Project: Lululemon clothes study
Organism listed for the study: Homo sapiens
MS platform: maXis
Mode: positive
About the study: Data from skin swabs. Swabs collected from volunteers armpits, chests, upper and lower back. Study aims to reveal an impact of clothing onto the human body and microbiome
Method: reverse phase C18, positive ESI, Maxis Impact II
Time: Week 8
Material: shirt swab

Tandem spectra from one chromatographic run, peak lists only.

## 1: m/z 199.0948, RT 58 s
mz=95.0460; h=17
mz=100.0473; h=22
mz=105.0340; h=19
mz=125.0574; h=17
mz=129.0891; h=13
mz=134.0527; h=5
mz=135.0834; h=15
mz=137.0949; h=21
mz=139.0746; h=28
mz=157.0666; h=25
mz=177.0525; h=15
mz=181.0872; h=17
mz=183.1027; h=21
mz=199.0923; h=100

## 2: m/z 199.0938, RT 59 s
mz=95.0479; h=15
mz=95.0906; h=21
mz=99.0400; h=17
mz=123.0412; h=16
mz=126.0548; h=23
mz=155.0713; h=21
mz=155.1035; h=18
mz=181.0827; h=19
mz=182.1230; h=20
mz=182.9787; h=20
mz=183.0659; h=21
mz=183.1080; h=24
mz=191.0641; h=15
mz=199.0927; h=100

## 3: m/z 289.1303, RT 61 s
mz=113.0558; h=19
mz=135.1202; h=21
mz=168.0519; h=23
mz=177.0553; h=26
mz=212.0529; h=20
mz=230.0814; h=45
mz=231.0826; h=17
mz=252.1236; h=21
mz=255.0412; h=19
mz=258.9873; h=19
mz=263.0541; h=20
mz=271.1287; h=21
mz=273.0669; h=19
mz=289.1288; h=100

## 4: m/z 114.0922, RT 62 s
mz=84.9630; h=17
mz=114.0907; h=100

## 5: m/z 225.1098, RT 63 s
mz=124.0906; h=23
mz=127.0721; h=17
mz=137.0927; h=17
mz=147.0826; h=18
mz=149.0941; h=15
mz=179.0723; h=15
mz=181.1543; h=15
mz=183.1001; h=15
mz=189.0547; h=14
mz=206.9739; h=19
mz=207.0643; h=19
mz=209.0648; h=15
mz=209.0738; h=15
mz=225.1077; h=100

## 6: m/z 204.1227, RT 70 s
mz=96.0486; h=14
mz=96.0915; h=18
mz=111.0804; h=15
mz=122.0713; h=20
mz=147.0222; h=20
mz=155.1076; h=22
mz=166.9539; h=21
mz=167.1135; h=21
mz=178.1195; h=18
mz=186.1470; h=30
mz=187.0963; h=31
mz=187.1918; h=15
mz=188.0374; h=20
mz=188.0680; h=100

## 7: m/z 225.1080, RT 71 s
mz=85.0640; h=26
mz=111.0804; h=30
mz=121.1007; h=15
mz=149.0357; h=30
mz=149.0819; h=15
mz=159.9677; h=27
mz=161.9688; h=20
mz=167.1083; h=21
mz=173.0949; h=24
mz=177.9814; h=17
mz=183.1001; h=16
mz=198.0726; h=20
mz=206.0855; h=30
mz=225.1084; h=100

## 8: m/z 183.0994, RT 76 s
mz=93.0702; h=9
mz=95.0867; h=7
mz=139.0793; h=6
mz=141.9593; h=9
mz=143.0076; h=7
mz=147.0776; h=7
mz=154.0636; h=6
mz=159.9698; h=8
mz=165.0524; h=7
mz=165.0934; h=7
mz=166.0928; h=9
mz=167.1030; h=7
mz=173.0423; h=8
mz=183.0974; h=100

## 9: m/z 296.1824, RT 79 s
mz=114.0937; h=10
mz=125.0576; h=9
mz=165.0911; h=8
mz=183.0988; h=100
mz=183.1353; h=9
mz=184.1012; h=17
mz=185.1053; h=8
mz=194.9156; h=8
mz=209.0709; h=8
mz=241.1222; h=9
mz=254.8888; h=10
mz=271.0175; h=9
mz=273.0573; h=7
mz=277.1431; h=9

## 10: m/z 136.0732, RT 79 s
mz=135.0833; h=7
mz=136.0727; h=100

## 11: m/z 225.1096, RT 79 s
mz=110.0586; h=16
mz=114.0910; h=43
mz=119.0886; h=12
mz=141.1351; h=12
mz=166.0854; h=9
mz=166.1239; h=11
mz=168.1373; h=13
mz=179.0725; h=8
mz=197.0148; h=12
mz=200.9899; h=12
mz=206.0869; h=14
mz=207.1375; h=18
mz=217.9045; h=10
mz=225.1092; h=100

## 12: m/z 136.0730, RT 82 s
mz=136.0734; h=100
mz=136.1107; h=15

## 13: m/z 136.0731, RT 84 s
mz=89.0588; h=11
mz=96.0837; h=5
mz=136.0737; h=100

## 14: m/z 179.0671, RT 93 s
mz=105.9546; h=52
mz=129.9778; h=43
mz=131.9583; h=69
mz=144.1151; h=100
mz=157.9716; h=55
mz=163.0758; h=52
mz=164.9427; h=43
mz=175.9839; h=57
mz=179.0632; h=62

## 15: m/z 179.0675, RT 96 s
mz=159.9663; h=34
mz=179.0677; h=100

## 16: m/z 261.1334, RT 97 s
mz=84.0439; h=16
mz=95.0498; h=15
mz=102.0934; h=14
mz=127.0742; h=16
mz=132.1014; h=29
mz=144.0837; h=15
mz=168.1343; h=15
mz=175.0759; h=14
mz=199.0983; h=20
mz=225.1450; h=18
mz=244.1243; h=16
mz=245.1055; h=16
mz=259.0703; h=19
mz=261.1307; h=100

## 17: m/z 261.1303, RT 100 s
mz=84.0422; h=16
mz=132.1047; h=12
mz=133.0356; h=14
mz=137.0997; h=25
mz=167.0492; h=23
mz=191.0479; h=19
mz=197.0454; h=20
mz=199.0633; h=20
mz=232.0615; h=23
mz=243.0648; h=16
mz=244.0625; h=14
mz=245.0092; h=14
mz=245.1838; h=14
mz=261.1303; h=100

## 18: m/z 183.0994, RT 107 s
mz=95.0500; h=11
mz=109.0643; h=12
mz=113.0961; h=10
mz=123.0857; h=15
mz=140.0441; h=12
mz=142.9841; h=12
mz=156.1398; h=10
mz=159.0648; h=13
mz=159.9716; h=29
mz=159.9944; h=13
mz=165.0629; h=14
mz=165.0935; h=18
mz=177.9799; h=13
mz=183.0990; h=100

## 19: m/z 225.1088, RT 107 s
mz=109.1017; h=17
mz=111.0700; h=12
mz=114.0915; h=12
mz=121.0964; h=15
mz=123.0834; h=14
mz=126.9308; h=21
mz=127.1103; h=11
mz=131.0539; h=18
mz=151.1095; h=16
mz=165.1269; h=11
mz=184.1095; h=18
mz=190.9599; h=14
mz=209.1111; h=14
mz=225.1089; h=100

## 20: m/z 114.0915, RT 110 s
mz=113.0705; h=12
mz=114.0910; h=100
mz=114.1382; h=3
mz=114.1531; h=6

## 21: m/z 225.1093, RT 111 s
mz=99.0421; h=11
mz=110.0690; h=16
mz=125.0954; h=13
mz=137.0927; h=11
mz=167.1006; h=12
mz=172.9640; h=18
mz=181.0284; h=13
mz=191.1084; h=10
mz=197.0146; h=18
mz=198.2296; h=16
mz=207.0937; h=9
mz=212.0878; h=22
mz=215.0826; h=14
mz=225.1079; h=100

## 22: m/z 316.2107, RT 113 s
mz=149.0607; h=100
mz=159.0802; h=22
mz=163.0608; h=19
mz=193.0823; h=18
mz=205.0820; h=37
mz=216.1201; h=92
mz=217.1265; h=18
mz=223.1095; h=18
mz=263.1678; h=20
mz=272.2486; h=18
mz=280.1886; h=21
mz=299.1568; h=20
mz=300.1186; h=24
mz=307.1875; h=22

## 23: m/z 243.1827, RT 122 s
mz=102.0931; h=100
mz=103.0942; h=28
mz=123.1158; h=38
mz=123.1652; h=19
mz=171.1175; h=25
mz=180.1268; h=19
mz=183.0950; h=26
mz=207.1147; h=22
mz=207.1376; h=37
mz=209.1257; h=28
mz=218.0870; h=28
mz=222.9933; h=28
mz=227.1341; h=23
mz=237.0239; h=23

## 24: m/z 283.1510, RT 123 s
mz=101.0559; h=19
mz=113.0579; h=27
mz=139.0391; h=18
mz=145.0705; h=19
mz=195.0378; h=23
mz=226.1145; h=16
mz=231.1341; h=18
mz=239.1346; h=16
mz=242.1064; h=21
mz=246.0421; h=16
mz=265.1174; h=17
mz=265.1375; h=32
mz=267.1202; h=21
mz=283.1504; h=100

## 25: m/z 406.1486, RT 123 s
mz=104.0702; h=72
mz=139.0398; h=34
mz=151.0213; h=29
mz=153.0274; h=32
mz=154.9550; h=26
mz=187.0856; h=28
mz=191.9601; h=33
mz=192.0733; h=36
mz=197.0817; h=28
mz=204.0847; h=28
mz=231.0796; h=28
mz=303.0856; h=100
mz=304.0996; h=69
mz=372.0926; h=27

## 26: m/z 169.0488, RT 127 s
mz=83.0464; h=35
mz=83.0827; h=26
mz=93.0682; h=21
mz=109.0617; h=27
mz=109.1036; h=29
mz=110.0375; h=22
mz=111.0409; h=26
mz=123.1229; h=21
mz=125.0559; h=55
mz=141.0549; h=31
mz=141.0945; h=28
mz=153.0926; h=16
mz=158.0614; h=28
mz=169.0468; h=100

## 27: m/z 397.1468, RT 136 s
mz=97.0230; h=26
mz=111.0742; h=29
mz=117.0933; h=33
mz=167.0715; h=42
mz=207.0944; h=25
mz=209.0769; h=80
mz=210.0784; h=47
mz=211.1550; h=26
mz=315.0305; h=29
mz=330.1270; h=27
mz=360.1168; h=30
mz=362.1225; h=27
mz=395.1447; h=26
mz=397.1441; h=100

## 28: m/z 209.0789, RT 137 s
mz=99.0442; h=35
mz=107.0893; h=24
mz=109.0623; h=23
mz=123.0415; h=12
mz=151.0387; h=21
mz=163.0684; h=22
mz=167.1421; h=22
mz=168.0960; h=18
mz=169.1175; h=14
mz=175.1107; h=14
mz=179.0395; h=18
mz=193.1237; h=17
mz=199.0298; h=13
mz=209.0768; h=100

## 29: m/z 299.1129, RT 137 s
mz=93.0647; h=31
mz=141.0571; h=32
mz=149.0586; h=31
mz=156.0230; h=32
mz=163.0353; h=33
mz=174.0555; h=35
mz=185.0813; h=69
mz=195.0186; h=33
mz=224.0563; h=31
mz=232.0618; h=36
mz=259.0657; h=100
mz=268.0674; h=53
mz=268.1729; h=34
mz=280.1210; h=32

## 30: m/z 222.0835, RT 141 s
mz=117.0674; h=76
mz=146.1062; h=82
mz=156.1024; h=94
mz=158.9940; h=82
mz=163.1140; h=67
mz=168.0571; h=70
mz=170.9715; h=64
mz=187.0802; h=67
mz=192.0705; h=100
mz=201.9991; h=76
mz=205.0874; h=73
mz=206.1268; h=94
mz=209.0823; h=82
mz=211.9545; h=85

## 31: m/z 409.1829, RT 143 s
mz=81.0729; h=12
mz=167.0695; h=12
mz=184.0713; h=12
mz=223.0938; h=17
mz=223.9066; h=13
mz=225.1121; h=14
mz=241.1062; h=13
mz=251.1255; h=27
mz=277.1293; h=12
mz=295.1975; h=14
mz=305.0923; h=13
mz=371.0364; h=12
mz=380.1485; h=17
mz=409.1805; h=100

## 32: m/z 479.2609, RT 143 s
mz=143.1172; h=8
mz=152.8449; h=10
mz=177.0499; h=7
mz=188.9805; h=9
mz=221.0757; h=7
mz=233.0634; h=8
mz=237.1198; h=7
mz=251.1259; h=100
mz=252.1285; h=19
mz=263.0894; h=7
mz=265.0927; h=8
mz=304.1191; h=7
mz=319.1151; h=11
mz=409.1909; h=7

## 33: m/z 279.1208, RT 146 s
mz=101.0583; h=19
mz=107.0896; h=21
mz=125.0981; h=19
mz=141.0897; h=15
mz=147.1170; h=20
mz=201.0414; h=16
mz=205.0939; h=17
mz=207.0149; h=18
mz=227.2218; h=16
mz=243.1288; h=31
mz=262.1839; h=18
mz=263.0891; h=16
mz=263.2394; h=17
mz=279.1220; h=100

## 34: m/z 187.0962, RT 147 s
mz=93.0686; h=25
mz=95.0871; h=25
mz=105.0732; h=25
mz=113.0941; h=30
mz=123.0822; h=50
mz=133.0635; h=35
mz=134.0416; h=33
mz=141.0891; h=26
mz=151.0795; h=36
mz=153.0918; h=44
mz=169.0894; h=26
mz=171.1039; h=22
mz=171.1185; h=25
mz=187.0996; h=100

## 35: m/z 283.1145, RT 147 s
mz=99.0780; h=15
mz=123.0858; h=12
mz=124.0443; h=12
mz=138.0928; h=12
mz=139.1174; h=15
mz=195.0799; h=13
mz=205.1248; h=12
mz=209.0769; h=11
mz=209.1230; h=11
mz=240.1247; h=13
mz=241.1137; h=13
mz=265.1375; h=18
mz=267.1579; h=25
mz=283.1174; h=100

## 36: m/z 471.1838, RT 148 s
mz=109.0624; h=7
mz=164.0822; h=8
mz=171.0785; h=7
mz=179.7850; h=9
mz=183.0332; h=9
mz=203.1104; h=7
mz=205.1220; h=7
mz=209.0734; h=14
mz=225.1129; h=8
mz=270.0744; h=9
mz=283.1547; h=14
mz=402.2128; h=9
mz=469.1761; h=9
mz=471.1822; h=100

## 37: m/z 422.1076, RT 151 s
mz=152.9952; h=23
mz=175.1314; h=20
mz=182.0936; h=18
mz=190.1130; h=21
mz=233.0361; h=18
mz=250.0711; h=18
mz=251.0810; h=20
mz=251.1230; h=28
mz=281.1320; h=22
mz=335.1973; h=22
mz=338.0656; h=19
mz=404.0970; h=30
mz=405.0940; h=23
mz=422.1117; h=100

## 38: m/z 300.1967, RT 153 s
mz=102.0903; h=36
mz=123.1165; h=38
mz=144.0384; h=19
mz=153.1012; h=17
mz=189.0025; h=17
mz=193.1395; h=38
mz=202.1072; h=20
mz=209.0965; h=19
mz=216.0941; h=18
mz=216.1229; h=75
mz=239.1344; h=19
mz=275.1075; h=17
mz=297.1100; h=18
mz=300.1990; h=100

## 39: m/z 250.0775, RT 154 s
mz=107.0472; h=61
mz=115.0370; h=66
mz=140.0227; h=39
mz=159.1098; h=34
mz=162.0346; h=36
mz=163.0044; h=34
mz=163.0578; h=36
mz=173.0922; h=33
mz=184.0822; h=33
mz=192.1061; h=36
mz=193.0637; h=100
mz=205.0928; h=33
mz=222.1935; h=31
mz=250.0788; h=83

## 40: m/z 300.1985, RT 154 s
mz=99.0420; h=32
mz=149.0593; h=30
mz=157.0641; h=26
mz=171.0962; h=26
mz=187.0776; h=27
mz=191.1057; h=45
mz=203.0690; h=76
mz=203.1041; h=30
mz=206.0808; h=27
mz=221.0314; h=28
mz=245.1159; h=100
mz=254.1100; h=28
mz=282.1747; h=26
mz=298.1922; h=26

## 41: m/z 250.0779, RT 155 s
mz=108.0516; h=11
mz=113.0642; h=11
mz=115.0378; h=20
mz=145.0272; h=12
mz=184.0363; h=13
mz=184.0579; h=16
mz=189.0901; h=18
mz=191.0092; h=13
mz=193.0624; h=32
mz=201.0009; h=12
mz=221.0462; h=11
mz=221.0847; h=12
mz=241.0877; h=11
mz=250.0776; h=100

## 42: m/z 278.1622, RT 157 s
mz=113.0642; h=33
mz=136.0616; h=46
mz=149.0600; h=28
mz=156.0600; h=33
mz=165.0679; h=32
mz=202.1037; h=35
mz=210.0739; h=32
mz=221.0020; h=26
mz=221.1174; h=28
mz=242.1497; h=29
mz=247.0645; h=28
mz=260.1544; h=43
mz=271.0992; h=34
mz=278.1631; h=100

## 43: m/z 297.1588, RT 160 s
mz=121.1029; h=86
mz=133.0678; h=100
mz=147.0272; h=84
mz=157.0868; h=70
mz=186.1526; h=77
mz=191.1443; h=81
mz=199.0718; h=72
mz=200.1297; h=88
mz=209.0887; h=84
mz=209.1313; h=74
mz=221.0909; h=72
mz=241.1004; h=72
mz=258.0781; h=79
mz=279.1659; h=79

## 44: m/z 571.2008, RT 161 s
mz=181.0497; h=100
mz=182.0469; h=9
mz=183.0577; h=7
mz=186.0601; h=8
mz=199.0603; h=11
mz=268.1652; h=9
mz=293.1314; h=8
mz=309.1340; h=7
mz=319.1172; h=11
mz=337.1226; h=10
mz=343.1043; h=19
mz=443.6754; h=8
mz=451.1355; h=7
mz=507.5124; h=9

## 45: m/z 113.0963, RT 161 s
mz=95.0867; h=60
mz=95.1063; h=26
mz=96.0954; h=25
mz=96.1325; h=7
mz=113.0984; h=100

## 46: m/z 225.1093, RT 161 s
mz=93.0703; h=23
mz=99.0462; h=53
mz=123.0818; h=35
mz=127.0757; h=19
mz=127.1124; h=34
mz=133.1045; h=19
mz=135.1248; h=19
mz=139.1115; h=22
mz=141.0887; h=24
mz=197.1740; h=19
mz=207.0658; h=18
mz=207.1359; h=34
mz=209.1511; h=100
mz=225.1117; h=44

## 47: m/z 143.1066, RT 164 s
mz=83.0828; h=26
mz=97.1005; h=49
mz=101.0959; h=23
mz=113.8597; h=20
mz=125.0976; h=100
mz=126.0974; h=12
mz=143.1048; h=71

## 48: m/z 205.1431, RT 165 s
mz=81.0729; h=25
mz=97.0634; h=37
mz=118.0648; h=26
mz=120.0793; h=23
mz=121.1049; h=26
mz=141.0639; h=18
mz=141.0903; h=100
mz=142.0543; h=19
mz=143.1083; h=20
mz=145.0607; h=23
mz=146.9593; h=18
mz=155.0515; h=23
mz=157.1215; h=20
mz=187.1354; h=38

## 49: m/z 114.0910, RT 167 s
mz=114.0912; h=100
mz=114.1170; h=22

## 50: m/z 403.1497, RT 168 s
mz=104.0732; h=29
mz=112.0825; h=38
mz=113.0710; h=100
mz=140.0466; h=32
mz=141.0926; h=24
mz=155.0668; h=25
mz=156.0554; h=23
mz=182.0483; h=25
mz=183.0681; h=22
mz=245.1000; h=25
mz=247.0806; h=26
mz=261.0977; h=26
mz=267.0913; h=23
mz=383.1570; h=26

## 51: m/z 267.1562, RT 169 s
mz=123.0782; h=17
mz=137.0581; h=15
mz=137.0907; h=18
mz=141.0897; h=20
mz=145.0996; h=15
mz=221.0473; h=17
mz=222.1519; h=15
mz=231.1347; h=22
mz=235.0966; h=18
mz=239.2061; h=15
mz=248.1495; h=17
mz=249.1122; h=42
mz=258.0818; h=15
mz=267.1544; h=100

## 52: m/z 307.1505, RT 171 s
mz=127.0408; h=18
mz=129.0712; h=16
mz=167.0734; h=16
mz=217.0411; h=19
mz=220.1710; h=23
mz=223.0896; h=16
mz=234.0682; h=21
mz=237.2169; h=16
mz=249.0962; h=17
mz=251.1004; h=16
mz=265.0753; h=20
mz=291.1676; h=16
mz=291.1935; h=16
mz=307.1531; h=100

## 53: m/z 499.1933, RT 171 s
mz=82.0857; h=17
mz=132.1025; h=22
mz=139.1148; h=17
mz=163.0733; h=18
mz=174.1395; h=19
mz=181.0557; h=23
mz=241.1035; h=25
mz=273.0572; h=20
mz=283.1495; h=28
mz=287.1041; h=18
mz=316.9954; h=20
mz=365.1341; h=19
mz=413.1249; h=20
mz=499.1936; h=100

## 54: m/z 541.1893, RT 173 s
mz=93.0703; h=20
mz=181.0481; h=100
mz=199.0571; h=26
mz=225.1064; h=20
mz=231.1038; h=20
mz=267.1619; h=21
mz=281.1359; h=22
mz=283.1479; h=49
mz=295.1227; h=22
mz=297.1665; h=41
mz=314.9879; h=19
mz=325.1255; h=19
mz=331.1555; h=21
mz=538.6725; h=27

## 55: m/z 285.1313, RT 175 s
mz=141.0903; h=12
mz=153.0745; h=12
mz=157.0696; h=17
mz=188.0625; h=15
mz=189.1263; h=18
mz=210.1178; h=12
mz=211.0628; h=12
mz=211.1331; h=19
mz=214.0970; h=19
mz=226.0821; h=14
mz=258.1393; h=14
mz=267.1671; h=16
mz=268.1437; h=14
mz=285.1324; h=100

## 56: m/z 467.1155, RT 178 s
mz=137.0624; h=21
mz=151.0373; h=100
mz=151.0678; h=26
mz=169.0479; h=21
mz=199.0689; h=21
mz=211.1260; h=23
mz=223.1298; h=22
mz=267.1551; h=98
mz=267.2146; h=26
mz=268.1558; h=31
mz=277.0700; h=24
mz=404.6640; h=26
mz=451.2028; h=21
mz=465.2323; h=29

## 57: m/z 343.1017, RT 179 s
mz=107.0521; h=11
mz=121.0656; h=11
mz=133.0661; h=13
mz=137.0597; h=100
mz=149.0580; h=12
mz=151.0742; h=18
mz=161.0375; h=12
mz=163.0750; h=72
mz=181.0502; h=39
mz=211.1309; h=11
mz=295.1327; h=23
mz=296.1397; h=15
mz=299.0884; h=11
mz=327.1585; h=50

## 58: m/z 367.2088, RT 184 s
mz=95.0479; h=8
mz=99.0539; h=9
mz=109.1041; h=10
mz=125.0574; h=8
mz=218.1288; h=41
mz=219.1052; h=9
mz=219.1301; h=12
mz=221.0788; h=9
mz=222.0926; h=10
mz=236.1372; h=100
mz=237.1417; h=16
mz=253.1404; h=13
mz=365.1555; h=16
mz=367.2076; h=48

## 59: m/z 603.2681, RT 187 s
mz=205.0793; h=7
mz=227.0576; h=12
mz=228.0628; h=9
mz=245.0354; h=6
mz=245.0703; h=22
mz=246.0797; h=6
mz=263.0791; h=54
mz=264.0800; h=10
mz=281.0917; h=6
mz=415.1641; h=100
mz=416.1684; h=18
mz=417.1764; h=8
mz=419.1818; h=6
mz=433.1704; h=16

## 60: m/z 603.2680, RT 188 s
mz=139.0232; h=50
mz=155.0741; h=57
mz=219.0643; h=60
mz=227.0919; h=57
mz=255.0833; h=72
mz=307.1511; h=100
mz=324.1049; h=58
mz=335.1941; h=50
mz=340.1270; h=50
mz=368.6664; h=50
mz=378.2025; h=54
mz=417.2231; h=51
mz=441.1521; h=68
mz=474.0104; h=60

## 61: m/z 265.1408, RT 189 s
mz=101.0602; h=9
mz=133.1026; h=8
mz=154.0667; h=10
mz=173.0591; h=11
mz=173.0980; h=8
mz=185.1254; h=8
mz=205.1241; h=8
mz=209.1159; h=10
mz=211.1062; h=11
mz=231.1366; h=13
mz=249.1108; h=27
mz=249.1449; h=20
mz=256.1403; h=11
mz=265.1414; h=100

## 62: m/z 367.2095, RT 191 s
mz=101.0600; h=22
mz=141.0906; h=25
mz=165.1244; h=27
mz=175.1290; h=24
mz=184.0744; h=23
mz=209.0737; h=27
mz=209.1342; h=28
mz=221.1161; h=25
mz=227.1159; h=25
mz=333.1954; h=36
mz=350.1642; h=23
mz=351.1189; h=39
mz=365.1918; h=71
mz=367.2105; h=100

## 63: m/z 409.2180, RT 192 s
mz=109.0640; h=21
mz=147.0654; h=14
mz=185.0939; h=15
mz=207.0955; h=15
mz=229.1034; h=16
mz=273.1024; h=15
mz=317.1079; h=16
mz=391.2074; h=24
mz=392.2132; h=18
mz=403.1062; h=16
mz=406.7208; h=16
mz=407.1984; h=41
mz=407.2070; h=27
mz=409.2175; h=100

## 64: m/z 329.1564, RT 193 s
mz=95.0500; h=8
mz=99.0468; h=9
mz=107.0788; h=7
mz=151.0457; h=8
mz=157.0842; h=9
mz=181.1195; h=8
mz=189.1259; h=7
mz=194.1321; h=8
mz=201.0378; h=9
mz=204.1216; h=8
mz=255.1430; h=8
mz=295.1866; h=16
mz=296.1925; h=8
mz=329.1582; h=100

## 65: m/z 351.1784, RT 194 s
mz=107.0471; h=19
mz=175.0709; h=19
mz=185.1295; h=19
mz=210.0624; h=22
mz=241.0354; h=16
mz=258.0875; h=16
mz=267.0955; h=20
mz=289.0701; h=21
mz=330.1956; h=19
mz=335.1902; h=15
mz=335.2194; h=31
mz=342.1866; h=17
mz=349.2004; h=46
mz=351.1804; h=100

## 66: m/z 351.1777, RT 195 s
mz=87.0482; h=35
mz=89.0232; h=43
mz=107.0604; h=39
mz=107.0851; h=37
mz=155.0816; h=32
mz=163.1387; h=35
mz=167.0673; h=31
mz=204.0849; h=36
mz=235.1786; h=36
mz=261.1522; h=31
mz=265.1419; h=48
mz=297.1895; h=43
mz=337.1257; h=34
mz=351.1767; h=100

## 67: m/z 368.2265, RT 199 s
mz=113.0602; h=100
mz=151.1095; h=15
mz=187.0585; h=13
mz=187.0966; h=21
mz=223.1597; h=12
mz=251.1275; h=22
mz=267.1236; h=13
mz=307.1522; h=17
mz=349.1926; h=14
mz=351.1626; h=12
mz=351.2004; h=47
mz=351.2719; h=13
mz=352.2005; h=22
mz=366.1986; h=17

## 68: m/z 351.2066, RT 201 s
mz=113.0592; h=58
mz=143.1055; h=58
mz=151.0972; h=58
mz=155.0988; h=73
mz=181.0562; h=62
mz=183.0986; h=77
mz=208.0814; h=67
mz=251.1209; h=56
mz=255.1431; h=60
mz=294.1690; h=69
mz=333.2004; h=90
mz=338.0842; h=77
mz=349.1652; h=60
mz=349.1959; h=100

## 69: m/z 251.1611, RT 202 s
mz=109.0974; h=21
mz=117.0888; h=38
mz=139.1122; h=25
mz=156.1445; h=26
mz=173.1079; h=20
mz=178.0875; h=23
mz=207.0912; h=18
mz=221.1024; h=22
mz=233.0482; h=22
mz=233.1151; h=19
mz=233.1485; h=23
mz=239.1250; h=22
mz=247.0612; h=21
mz=251.1577; h=100

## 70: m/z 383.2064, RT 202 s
mz=161.0954; h=34
mz=167.0361; h=30
mz=167.0567; h=28
mz=172.1319; h=28
mz=173.0921; h=29
mz=179.0641; h=33
mz=183.0972; h=29
mz=184.0727; h=47
mz=283.1389; h=35
mz=292.2385; h=30
mz=381.1422; h=32
mz=381.1892; h=100
mz=381.2262; h=84
mz=383.2074; h=88

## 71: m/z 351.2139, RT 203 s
mz=196.0509; h=5
mz=207.1024; h=6
mz=216.0820; h=5
mz=256.0466; h=5
mz=279.1117; h=6
mz=282.1308; h=5
mz=289.1280; h=5
mz=315.1774; h=6
mz=331.1581; h=5
mz=333.1635; h=6
mz=333.2026; h=13
mz=335.1165; h=5
mz=349.2024; h=13
mz=351.2121; h=100

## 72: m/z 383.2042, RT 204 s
mz=91.0504; h=34
mz=95.0963; h=28
mz=99.0815; h=33
mz=175.0757; h=32
mz=196.0844; h=29
mz=199.1414; h=35
mz=262.0499; h=34
mz=265.1397; h=50
mz=313.0568; h=30
mz=318.7234; h=31
mz=326.2802; h=28
mz=381.1859; h=51
mz=381.2259; h=100
mz=383.2037; h=53

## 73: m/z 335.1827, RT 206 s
mz=99.0838; h=14
mz=137.0595; h=21
mz=167.0609; h=12
mz=167.0818; h=28
mz=180.0706; h=16
mz=219.0673; h=15
mz=226.0728; h=14
mz=239.0824; h=13
mz=267.0846; h=12
mz=299.1800; h=12
mz=316.1698; h=13
mz=333.0589; h=16
mz=333.1846; h=19
mz=335.1839; h=100

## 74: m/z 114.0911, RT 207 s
mz=113.0580; h=26
mz=114.0917; h=100
mz=114.1554; h=22

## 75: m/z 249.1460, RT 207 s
mz=84.0440; h=15
mz=125.0508; h=12
mz=135.0808; h=11
mz=147.0512; h=14
mz=177.1402; h=9
mz=185.0509; h=14
mz=186.1334; h=18
mz=189.0355; h=14
mz=191.0836; h=12
mz=204.0619; h=10
mz=207.0513; h=12
mz=227.1098; h=18
mz=231.1371; h=15
mz=249.1428; h=100

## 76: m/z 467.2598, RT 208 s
mz=170.1131; h=15
mz=221.1559; h=15
mz=249.1568; h=14
mz=267.1600; h=14
mz=269.1339; h=15
mz=273.1576; h=14
mz=277.1261; h=13
mz=280.1335; h=14
mz=300.1214; h=16
mz=325.1344; h=16
mz=441.1120; h=16
mz=465.2418; h=46
mz=465.2937; h=14
mz=467.2567; h=100

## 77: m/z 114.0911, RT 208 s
mz=112.4489; h=4
mz=114.0908; h=100

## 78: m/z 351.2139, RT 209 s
mz=99.0439; h=23
mz=125.0975; h=23
mz=137.0584; h=23
mz=149.1012; h=22
mz=173.0660; h=26
mz=178.0609; h=30
mz=194.1736; h=22
mz=259.1281; h=32
mz=283.1624; h=23
mz=317.2040; h=20
mz=333.2021; h=30
mz=349.1598; h=26
mz=349.2002; h=65
mz=351.2121; h=100

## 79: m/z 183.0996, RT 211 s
mz=102.0935; h=20
mz=121.0634; h=16
mz=123.1142; h=20
mz=125.0575; h=24
mz=131.9788; h=18
mz=137.1324; h=18
mz=141.9571; h=33
mz=146.0483; h=16
mz=152.1172; h=20
mz=156.1359; h=20
mz=165.0858; h=19
mz=165.1230; h=20
mz=167.1031; h=16
mz=183.0984; h=100

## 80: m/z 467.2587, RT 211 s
mz=165.0500; h=17
mz=169.0835; h=31
mz=237.1171; h=17
mz=251.1221; h=40
mz=253.1355; h=20
mz=254.0816; h=19
mz=278.0984; h=27
mz=307.1134; h=16
mz=349.2068; h=17
mz=351.1766; h=16
mz=445.1615; h=17
mz=449.2413; h=23
mz=465.2467; h=40
mz=467.2624; h=100

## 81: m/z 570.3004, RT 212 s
mz=100.0514; h=21
mz=109.9979; h=21
mz=137.0601; h=21
mz=184.0745; h=100
mz=193.0875; h=22
mz=231.0645; h=23
mz=249.1066; h=32
mz=265.1352; h=34
mz=335.1866; h=22
mz=347.0778; h=24
mz=356.1571; h=26
mz=381.1943; h=22
mz=552.3192; h=22
mz=567.2908; h=22

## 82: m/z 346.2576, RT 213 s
mz=127.0766; h=16
mz=134.0482; h=18
mz=155.1137; h=18
mz=173.1055; h=17
mz=196.1017; h=18
mz=199.0521; h=17
mz=211.1345; h=22
mz=225.1035; h=19
mz=227.1279; h=17
mz=245.1339; h=19
mz=248.0485; h=28
mz=311.2184; h=19
mz=328.2662; h=32
mz=346.2611; h=100

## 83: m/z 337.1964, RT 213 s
mz=115.0764; h=25
mz=127.0407; h=24
mz=133.0678; h=27
mz=179.1364; h=23
mz=185.0374; h=24
mz=218.1073; h=31
mz=221.1679; h=23
mz=245.1090; h=23
mz=248.1175; h=31
mz=249.1469; h=53
mz=293.1043; h=24
mz=315.1153; h=24
mz=335.1863; h=65
mz=337.1972; h=100

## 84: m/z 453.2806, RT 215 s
mz=163.1090; h=12
mz=166.1266; h=13
mz=176.0844; h=13
mz=195.1799; h=12
mz=225.1546; h=12
mz=249.1164; h=14
mz=287.1516; h=13
mz=305.0897; h=12
mz=317.1339; h=12
mz=325.2140; h=12
mz=353.1708; h=13
mz=361.1875; h=12
mz=451.2621; h=44
mz=453.2842; h=100

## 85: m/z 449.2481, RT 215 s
mz=153.0966; h=30
mz=218.1223; h=29
mz=233.1491; h=30
mz=251.1573; h=40
mz=334.2070; h=30
mz=335.1421; h=55
mz=353.3018; h=29
mz=354.1109; h=29
mz=398.1982; h=38
mz=433.2183; h=35
mz=433.2605; h=40
mz=442.4940; h=29
mz=447.2782; h=30
mz=449.2480; h=100

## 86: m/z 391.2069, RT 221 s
mz=141.0924; h=19
mz=152.0657; h=15
mz=173.0819; h=17
mz=197.0886; h=18
mz=207.0743; h=14
mz=233.0762; h=16
mz=299.0778; h=16
mz=353.1427; h=18
mz=355.2131; h=16
mz=357.1637; h=15
mz=365.1644; h=18
mz=389.1971; h=27
mz=389.2510; h=29
mz=391.2094; h=100

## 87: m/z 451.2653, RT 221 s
mz=133.0632; h=12
mz=187.0748; h=12
mz=191.0617; h=12
mz=237.0911; h=11
mz=249.1102; h=19
mz=287.1647; h=13
mz=295.1467; h=13
mz=318.1628; h=11
mz=333.1335; h=12
mz=413.2165; h=11
mz=431.2219; h=14
mz=435.2830; h=25
mz=449.2540; h=36
mz=451.2646; h=100

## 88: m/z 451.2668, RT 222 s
mz=235.0929; h=16
mz=245.1381; h=20
mz=249.1178; h=15
mz=249.1484; h=14
mz=271.1223; h=14
mz=293.1213; h=15
mz=385.1688; h=13
mz=391.1973; h=14
mz=417.2231; h=20
mz=421.7546; h=14
mz=433.2627; h=18
mz=434.2544; h=16
mz=449.2492; h=35
mz=451.2642; h=100

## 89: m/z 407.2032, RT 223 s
mz=101.0609; h=16
mz=114.0999; h=15
mz=148.0841; h=16
mz=235.1324; h=33
mz=263.1379; h=17
mz=267.1622; h=16
mz=312.2087; h=18
mz=317.1332; h=18
mz=333.1985; h=16
mz=337.1983; h=18
mz=389.1867; h=19
mz=405.1855; h=23
mz=405.2224; h=17
mz=407.2024; h=100

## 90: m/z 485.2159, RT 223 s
mz=97.1073; h=39
mz=107.0540; h=34
mz=169.0851; h=35
mz=183.1027; h=36
mz=221.0758; h=38
mz=230.9280; h=39
mz=233.0027; h=35
mz=259.1025; h=35
mz=269.1646; h=35
mz=277.1526; h=37
mz=290.0808; h=47
mz=311.1855; h=38
mz=449.2253; h=42
mz=483.2651; h=100

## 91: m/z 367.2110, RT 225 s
mz=97.0661; h=31
mz=113.0515; h=40
mz=121.1050; h=27
mz=125.0619; h=25
mz=188.1521; h=23
mz=195.0969; h=100
mz=196.1025; h=28
mz=217.1406; h=29
mz=249.1505; h=31
mz=267.1617; h=27
mz=349.2018; h=53
mz=350.1937; h=35
mz=365.1944; h=64
mz=367.2087; h=63
